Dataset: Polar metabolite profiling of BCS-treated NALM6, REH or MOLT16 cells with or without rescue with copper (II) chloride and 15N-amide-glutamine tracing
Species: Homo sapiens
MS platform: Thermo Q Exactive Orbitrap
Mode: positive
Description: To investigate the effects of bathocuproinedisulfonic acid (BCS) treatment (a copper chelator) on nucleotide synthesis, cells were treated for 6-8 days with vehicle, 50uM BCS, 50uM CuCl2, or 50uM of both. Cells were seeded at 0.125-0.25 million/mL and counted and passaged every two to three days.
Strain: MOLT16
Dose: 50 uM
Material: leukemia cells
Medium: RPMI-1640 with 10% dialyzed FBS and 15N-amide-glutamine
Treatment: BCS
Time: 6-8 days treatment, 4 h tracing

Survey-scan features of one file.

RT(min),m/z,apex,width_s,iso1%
8.44,288.070,3.6e5,13,-
8.44,158.093,3.5e5,37,-
8.44,194.104,3.1e5,37,-
8.44,209.077,3.1e5,21,-
8.44,277.128,2.5e5,16,-
8.44,195.062,2.3e5,13,-
8.44,210.061,2.3e5,34,-
8.44,397.072,2.2e5,15,-
8.44,222.135,2.1e5,47,-
8.44,82.048,2.0e5,37,-
8.44,171.161,1.9e5,44,-
8.44,158.129,1.7e5,46,-
8.44,86.072,1.6e5,22,-
8.44,187.119,1.3e5,32,-
8.44,166.134,1.0e5,12,-
8.44,98.060,9.5e4,15,-
8.47,191.067,4.7e5,47,-
8.47,126.094,4.1e5,34,-
8.47,130.134,2.0e5,35,-
8.47,171.088,1.9e5,69,-
8.47,541.175,1.3e5,15,-
8.47,230.066,1.2e5,15,-
8.47,112.076,1.0e5,26,-
8.49,117.066,4.3e5,24,-
8.49,150.076,3.8e5,21,-
8.49,73.076,2.2e5,66,-
8.49,170.129,1.8e5,58,-
8.49,197.140,1.6e5,56,-
8.49,105.066,1.4e5,19,-
8.49,173.104,1.1e5,15,-
8.49,211.119,9.3e4,21,-
8.52,469.039,8.1e5,4,-
8.52,231.097,7.5e5,15,-
8.52,137.035,6.8e5,10,-
8.52,214.032,6.4e5,12,-
8.52,257.076,6.3e5,9,-
8.52,464.083,5.6e5,7,-
8.52,263.086,5.3e5,13,-
8.52,188.056,5.1e5,12,-
8.52,304.065,5.0e5,13,-
8.52,291.051,5.0e5,10,-
8.52,98.068,4.6e5,18,-
8.52,319.075,4.6e5,10,-
8.52,202.071,4.0e5,12,-
8.52,146.045,3.9e5,13,-
8.52,318.080,3.6e5,13,-
8.52,364.067,3.6e5,10,-
8.52,172.061,3.5e5,10,-
8.52,313.033,3.4e5,7,-
8.52,337.030,3.3e5,9,-
8.52,341.027,3.2e5,10,-
8.52,336.072,2.9e5,7,34
8.52,204.050,2.5e5,18,-
8.52,266.086,2.5e5,28,-
8.52,308.077,2.4e5,10,-
8.52,291.068,2.3e5,10,-
8.52,319.045,2.3e5,12,-
8.52,184.024,2.3e5,9,-
8.52,245.076,2.1e5,16,-
8.52,387.033,2.0e5,10,-
8.52,414.049,2.0e5,9,-
8.52,352.067,1.9e5,9,-
8.52,176.056,1.9e5,15,-
8.52,345.042,1.9e5,10,-
8.52,189.985,1.8e5,15,-
8.52,306.081,1.8e5,18,-
8.52,231.061,1.7e5,10,-
8.52,246.060,1.6e5,10,-
8.52,419.005,1.6e5,10,-
8.52,160.024,1.6e5,35,-
8.52,234.060,1.5e5,21,-
8.52,305.097,1.4e5,12,-
8.52,215.103,1.4e5,15,-
8.52,264.070,1.4e5,9,-
8.52,316.063,1.3e5,15,-
8.52,256.263,1.3e5,9,-
8.52,329.004,1.3e5,13,-
8.52,158.045,1.2e5,44,-
8.52,154.081,1.2e5,40,-
8.52,175.090,1.2e5,13,-
8.52,98.097,1.1e5,22,-
8.54,369.022,3.7e5,10,-
8.54,220.119,2.5e5,55,-
8.54,256.092,2.5e5,15,-
8.54,201.087,2.5e5,13,-
8.54,144.030,2.1e5,12,-
8.54,274.091,2.0e5,9,-
8.54,179.041,1.9e5,7,-
8.54,129.018,1.9e5,10,-
8.54,401.067,1.8e5,10,-
8.54,346.123,1.7e5,9,-
8.54,216.087,1.6e5,24,-
8.54,168.096,1.1e5,28,-
8.54,663.451,1.1e5,22,-
8.54,236.998,9.1e4,16,-
8.57,84.056,3.7e5,60,-
8.57,100.076,1.7e5,24,-
8.57,91.050,1.3e5,16,-
8.59,114.066,7.9e5,71,-
8.59,113.071,7.8e5,38,-
8.59,717.057,7.2e5,10,-
8.59,129.102,6.4e5,55,-
8.59,338.049,5.2e5,10,-
8.59,238.092,3.4e5,15,-
8.59,719.054,3.3e5,12,-
8.59,115.050,3.1e5,53,-
8.59,206.066,3.1e5,15,-
8.59,444.056,2.8e5,9,-
8.59,347.057,2.8e5,12,-
8.59,446.053,2.8e5,12,-
8.59,116.082,2.8e5,32,-
8.59,336.052,2.5e5,10,-
8.59,208.082,2.5e5,28,-
8.59,189.051,1.8e5,9,-
8.59,124.101,1.6e5,22,-
8.59,177.044,1.6e5,10,-
8.59,120.045,1.5e5,46,-
8.59,100.051,1.5e5,108,-
8.59,285.046,1.4e5,9,-
8.59,103.050,1.3e5,50,-
8.59,163.051,9.2e4,15,-
8.61,709.069,7.2e5,10,-
8.61,72.068,6.7e5,13,-
8.61,127.087,5.8e5,40,-
8.61,166.098,5.0e5,74,-
8.61,152.082,4.0e5,100,-
8.61,340.046,3.8e5,10,-
8.61,98.068,3.6e5,15,-
8.61,95.060,3.6e5,21,-
8.61,142.061,2.5e5,40,-
8.61,174.998,2.3e5,10,-
8.61,108.056,1.6e5,30,-
8.61,139.087,1.6e5,44,-
8.61,97.040,1.4e5,56,-
8.61,199.119,1.4e5,74,-
8.61,209.104,1.4e5,25,-
8.61,143.045,1.2e5,6,-
8.61,680.474,1.1e5,16,-
8.61,182.129,1.0e5,22,-
8.61,153.102,9.5e4,13,-
8.61,180.113,8.3e4,9,-
8.64,97.064,7.4e5,13,-
8.64,138.066,7.4e5,84,-
8.64,125.071,6.6e5,55,-
8.64,165.077,4.7e5,83,-
8.64,124.124,3.6e5,28,-
8.64,96.056,3.6e5,15,-
8.64,96.068,3.0e5,19,-
8.64,149.095,2.9e5,65,-
8.64,107.061,1.6e5,37,-
8.64,153.066,1.1e5,46,-
8.64,224.114,9.5e4,9,-
8.66,99.068,8.1e5,9,-
8.66,412.116,4.9e5,9,-
8.66,215.067,4.9e5,15,-
8.66,71.061,2.9e5,24,-
8.66,180.096,2.4e5,58,-
8.66,109.063,1.8e5,38,-
8.66,207.061,9.3e4,7,-
8.69,158.081,1.2e5,10,-
8.71,100.112,5.7e5,18,-
8.71,107.066,5.2e5,7,-
8.71,78.067,4.0e5,7,-
8.71,86.095,1.6e5,21,-
8.71,133.063,1.5e5,10,-
8.71,172.133,1.2e5,27,-
8.71,367.004,8.7e4,18,-
8.74,202.109,7.1e5,81,-
8.74,106.086,6.0e5,6,-
8.74,104.107,4.6e5,7,-
8.74,125.000,4.2e5,9,-
8.74,132.071,2.9e5,10,-
8.74,160.108,1.7e5,99,-
8.74,182.093,1.7e5,88,-
8.74,255.058,1.4e5,12,-
8.74,132.072,1.1e5,10,-
8.74,157.134,1.1e5,27,-
8.74,157.097,9.3e4,28,-
8.79,284.105,4.8e5,15,-
8.79,721.503,3.8e5,27,-
8.79,239.149,3.2e5,13,-
8.79,134.070,2.5e5,13,-
8.79,461.358,2.4e5,21,-
8.79,457.303,2.2e5,19,-
8.79,444.379,2.1e5,21,-
8.79,314.107,1.7e5,15,-
8.79,146.165,1.3e5,12,-
8.79,180.101,7.7e4,27,-
8.81,259.107,6.9e5,10,-
8.81,251.123,6.7e5,9,-
8.81,362.082,6.1e5,12,-
8.81,666.130,5.5e5,7,-
8.81,432.142,4.5e5,7,-
8.81,114.055,4.2e5,18,-
8.81,98.984,3.9e5,6,-
8.81,139.123,3.8e5,27,-
8.81,118.079,3.7e5,12,-
8.81,319.062,3.5e5,19,-
8.81,296.064,3.1e5,9,-
8.81,515.213,3.1e5,7,-
8.81,135.096,3.0e5,13,-
8.81,71.073,2.8e5,7,-
8.81,86.096,2.8e5,10,-
8.81,211.019,2.6e5,10,-
8.81,676.058,2.6e5,4,-
8.81,310.125,2.1e5,18,-
8.81,175.072,1.9e5,10,-
8.81,361.086,1.8e5,19,-
8.81,322.123,1.8e5,16,-
8.81,162.090,1.8e5,30,-
8.81,408.112,1.7e5,22,-
8.81,294.108,1.7e5,9,-
8.81,252.120,1.7e5,12,-
8.81,113.035,1.6e5,10,-
8.81,393.102,1.5e5,15,-
8.81,293.010,1.4e5,12,-
8.81,309.226,1.4e5,30,-
8.81,384.092,1.4e5,22,-
8.81,136.112,1.3e5,30,-
8.81,612.167,1.3e5,9,-
8.81,150.128,1.2e5,28,-
8.81,213.048,1.1e5,16,-
8.81,371.041,1.1e5,10,-
8.81,102.074,1.0e5,21,-
8.81,139.106,9.8e4,27,-
8.81,240.099,9.0e4,10,-
8.81,170.118,8.6e4,9,-
8.84,129.066,4.0e5,15,-
8.84,293.086,3.6e5,25,-
8.84,275.075,2.2e5,44,-
8.84,288.054,1.5e5,10,-
8.84,194.118,1.3e5,10,-
8.84,189.087,1.3e5,16,-
8.84,289.055,1.3e5,10,-
8.84,251.185,1.2e5,22,-
8.84,261.060,1.2e5,13,-
8.84,93.022,1.1e5,19,-
8.84,147.092,1.1e5,10,-
8.84,173.092,1.0e5,16,-
8.84,177.077,1.0e5,19,-
8.84,96.044,9.4e4,16,-
8.84,160.072,6.5e4,13,-
8.86,179.112,1.8e5,60,-
8.86,150.066,1.6e5,38,-
8.86,141.103,1.4e5,49,-
8.86,327.007,1.3e5,33,-
8.86,173.104,1.1e5,16,-
8.86,226.130,8.7e4,19,-
8.89,99.068,5.3e5,15,-
8.89,189.196,2.3e5,7,-
8.89,243.135,1.4e5,74,-
8.89,90.091,1.3e5,12,-
8.89,82.048,1.3e5,19,-
8.89,228.232,9.2e4,18,-
8.89,157.061,9.2e4,12,-
8.89,233.114,8.9e4,16,-
8.89,151.062,7.2e4,21,-
8.91,101.035,1.1e5,25,-
8.91,86.072,1.1e5,10,-
8.91,82.065,1.0e5,18,-
8.94,124.072,2.3e5,36,-
8.94,124.101,2.3e5,34,-
8.94,156.150,1.0e5,15,-
8.94,123.075,1.0e5,7,-
8.94,98.060,8.2e4,7,-
8.94,164.085,8.1e4,18,-
8.94,124.106,7.9e4,6,-
8.94,187.119,7.8e4,7,-
8.96,345.055,5.0e5,7,-
8.96,125.000,4.5e5,4,-
8.96,323.093,3.3e5,19,-
8.96,367.037,1.9e5,4,-
8.96,315.068,1.4e5,15,-
8.96,209.103,1.0e5,13,-
8.96,210.099,8.4e4,6,-
8.96,153.103,6.6e4,10,-
8.96,124.112,6.5e4,10,-
8.98,91.050,1.0e5,12,-
9.01,98.048,4.7e5,22,-
9.01,75.055,3.3e5,22,-
9.03,86.084,1.2e5,18,-
9.06,237.108,1.5e5,16,-
9.06,72.081,1.1e5,30,-
9.08,123.041,1.8e5,9,-
9.08,214.033,1.3e5,19,-
9.08,150.086,1.0e5,13,-
9.08,143.093,7.8e4,10,-
9.08,143.118,7.5e4,13,-
9.11,348.069,6.9e5,7,11
9.11,355.067,5.7e5,7,-
9.11,136.062,5.5e5,9,-
9.11,158.154,5.3e5,16,-
9.11,686.094,5.1e5,6,-
9.11,118.079,4.6e5,6,-
9.11,280.135,4.2e5,10,-
9.11,73.790,2.9e5,7,-
9.11,152.045,2.5e5,12,-
9.11,204.044,1.4e5,59,-
9.11,371.040,1.3e5,7,-
9.11,306.081,1.1e5,15,-
9.11,223.092,9.5e4,10,-
9.11,200.103,6.2e4,12,-
9.13,124.050,4.5e5,13,-
9.13,295.138,2.4e5,9,-
9.13,179.064,2.2e5,25,-
9.13,200.184,1.6e5,10,-
9.13,290.240,1.5e5,28,-
9.16,100.112,5.7e5,7,-
9.16,115.087,5.3e5,12,-
9.16,197.104,5.2e5,83,-
9.16,130.040,2.5e5,15,-
9.16,131.041,2.4e5,15,-
9.16,124.097,2.4e5,31,-
9.16,138.086,2.0e5,21,-
9.16,446.980,1.5e5,10,-
9.16,142.050,1.4e5,15,-
9.16,191.093,1.4e5,10,-
9.16,74.023,1.2e5,9,-
9.16,286.065,8.0e4,9,-
9.18,125.093,3.4e5,25,-
9.18,126.088,1.8e5,12,-
9.21,156.066,4.3e5,16,-
9.21,85.041,3.3e5,12,-
9.21,80.050,2.5e5,7,-
9.21,393.290,1.2e5,36,-
9.23,508.124,7.5e5,7,-
9.23,249.107,6.6e5,6,-
9.23,296.130,4.7e5,6,-
9.23,437.091,4.2e5,12,-
9.23,85.052,4.2e5,7,-
9.23,201.051,4.1e5,12,-
9.23,156.029,3.5e5,25,-
9.23,173.056,3.4e5,21,-
9.23,281.061,2.7e5,32,-
9.23,219.061,2.6e5,13,-
9.23,266.086,2.6e5,16,-
9.23,190.035,2.6e5,29,-
9.23,222.061,2.4e5,15,-
9.23,88.022,2.3e5,26,-
9.23,157.080,2.3e5,41,-
9.23,154.050,2.1e5,49,-
9.23,237.163,1.6e5,18,-
9.23,103.052,1.5e5,10,-
9.23,329.004,1.4e5,16,-
9.23,199.144,1.4e5,85,-
9.26,97.063,7.5e5,7,-
9.26,375.039,7.5e5,10,-
9.26,118.079,5.5e5,12,-
9.26,195.136,5.0e5,106,-
9.26,246.097,3.9e5,13,-
9.26,135.081,3.3e5,19,-
9.26,286.102,2.8e5,19,-
9.26,363.060,2.1e5,9,-
9.26,312.003,2.0e5,19,-
9.26,139.087,2.0e5,29,-
9.26,162.090,2.0e5,35,-
9.26,176.106,1.9e5,29,-
9.26,150.027,1.7e5,24,-
9.28,368.081,8.1e5,15,-
9.28,232.081,6.3e5,16,-
9.28,220.081,5.6e5,21,-
9.28,119.086,5.5e5,50,-
9.28,351.054,3.9e5,15,-
9.28,124.123,3.3e5,50,-
9.28,230.065,3.1e5,22,-
9.28,247.092,2.9e5,21,-
9.28,124.040,2.2e5,21,-
9.28,410.072,1.8e5,10,-
9.28,391.017,1.5e5,19,-
9.28,124.103,1.5e5,31,-
9.28,204.087,1.4e5,18,-
9.28,134.072,1.4e5,47,-
9.28,136.112,1.2e5,16,-
9.28,98.097,1.1e5,46,-
9.28,94.053,1.0e5,31,-
9.30,95.013,6.9e5,21,-
9.30,85.028,3.0e5,16,-
9.30,85.041,2.7e5,9,-
9.30,245.113,1.8e5,19,-
9.30,102.091,1.5e5,140,-
9.30,72.044,7.9e4,12,-
9.33,134.058,8.2e5,6,-
9.33,377.086,7.8e5,10,-
9.33,237.006,7.3e5,10,-
9.33,276.997,6.6e5,10,-
9.33,210.061,6.3e5,7,-
9.33,743.087,5.7e5,9,26
9.33,155.043,5.4e5,7,-
9.33,255.016,5.4e5,9,-
9.33,144.982,5.3e5,9,-
9.33,551.074,4.6e5,9,-
9.33,209.077,3.9e5,32,-
9.33,146.045,3.9e5,16,-
9.33,492.114,3.7e5,10,-
9.33,74.024,3.6e5,10,-
9.33,268.102,3.5e5,13,-
9.33,278.086,3.5e5,21,-
9.33,293.097,3.3e5,22,-
9.33,88.039,3.3e5,12,-
9.33,248.076,3.0e5,9,-
